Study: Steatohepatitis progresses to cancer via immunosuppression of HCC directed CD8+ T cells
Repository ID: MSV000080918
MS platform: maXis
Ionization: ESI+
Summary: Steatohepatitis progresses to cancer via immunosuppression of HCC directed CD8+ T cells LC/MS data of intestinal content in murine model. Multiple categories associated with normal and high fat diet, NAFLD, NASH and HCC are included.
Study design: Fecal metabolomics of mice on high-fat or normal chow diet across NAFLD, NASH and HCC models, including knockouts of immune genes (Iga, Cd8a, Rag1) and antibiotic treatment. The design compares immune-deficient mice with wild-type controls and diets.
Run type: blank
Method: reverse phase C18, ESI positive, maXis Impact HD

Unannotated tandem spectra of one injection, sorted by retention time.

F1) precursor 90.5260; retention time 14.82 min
strong (>30%): 87.0040
medium (5-30%): 77.9975 88.0227
weak (<5%): 88.0036

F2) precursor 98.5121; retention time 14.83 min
strong (>30%): 87.0036 96.0087
medium (5-30%): 86.9405 90.9465 95.0115
weak (<5%): 86.0056 86.0558 88.0059 89.0031

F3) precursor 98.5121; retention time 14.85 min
strong (>30%): 87.0038 96.0090
medium (5-30%): 77.9992 86.0072 90.9486
weak (<5%): 86.9499 87.0596 88.0031 91.0281 97.0102

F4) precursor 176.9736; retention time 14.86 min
strong (>30%): 130.9989 149.0116 153.9586 167.0221 176.9749
medium (5-30%): 115.9802 142.9836 155.0772 158.9605 159.9712

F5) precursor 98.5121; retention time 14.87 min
strong (>30%): 87.0038 96.0095
medium (5-30%): 86.0061 90.9479 95.0123 97.0084
weak (<5%): 78.9983 87.9981 94.9596

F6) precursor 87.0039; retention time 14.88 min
strong (>30%): 84.0125 87.0022

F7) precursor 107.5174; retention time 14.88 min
strong (>30%): 74.9427 84.0132 86.0060 87.0048 93.0184 95.0123 105.0347
medium (5-30%): 74.9752 91.8992 94.0221

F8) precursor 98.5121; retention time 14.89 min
strong (>30%): 87.0037 96.0093
medium (5-30%): 86.0064 90.9468 95.0101
weak (<5%): 77.9951 88.0052 88.9517 97.0085

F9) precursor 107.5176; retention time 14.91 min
strong (>30%): 84.0163 86.0042 93.0211 95.0121
medium (5-30%): 85.9736 92.0159 96.0084 97.0309 104.9883 105.0310

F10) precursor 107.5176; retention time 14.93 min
strong (>30%): 93.0201 95.0130
medium (5-30%): 84.0143 86.0036 86.0946 94.0204 96.0125 102.0261 104.0164

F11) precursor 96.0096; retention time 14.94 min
strong (>30%): 87.0043 96.0098
medium (5-30%): 77.9984 86.0059 90.9473
weak (<5%): 77.0014 86.9833 92.9525 93.0222

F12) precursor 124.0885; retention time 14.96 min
strong (>30%): 90.9472 99.9486 113.9640 117.9583
medium (5-30%): 78.0299 80.0484 84.9595 100.9441 108.9575 124.0873

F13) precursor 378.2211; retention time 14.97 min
strong (>30%): 335.1648 355.1917
medium (5-30%): 165.9705 197.8961 207.0487 303.3569 334.1558 337.1813 356.1993 357.1935

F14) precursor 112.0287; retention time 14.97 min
strong (>30%): 87.0040 96.0094
medium (5-30%): 88.0041 90.9476 97.0101 99.0129 99.9478 105.0142 106.0155
weak (<5%): 77.9972

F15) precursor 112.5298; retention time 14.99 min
strong (>30%): 87.0052 88.0048 90.9473 97.0105 99.0131 100.9428 106.0150
medium (5-30%): 96.0101 98.0082 108.9588

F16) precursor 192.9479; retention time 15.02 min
strong (>30%): 164.9864
medium (5-30%): 90.9467 98.9749 132.9590 148.9744 148.9927 162.9651 167.9744 174.9802 190.9866

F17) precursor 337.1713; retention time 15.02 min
strong (>30%): 335.1704
medium (5-30%): 81.0685 137.9855 138.9793 202.9007 209.0393 231.0450 264.9185 293.1252 302.8333

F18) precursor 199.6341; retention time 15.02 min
strong (>30%): 90.9454 114.9718 118.9423 136.9533 158.9613 159.9707 175.9880 176.9718 177.9583 195.9670
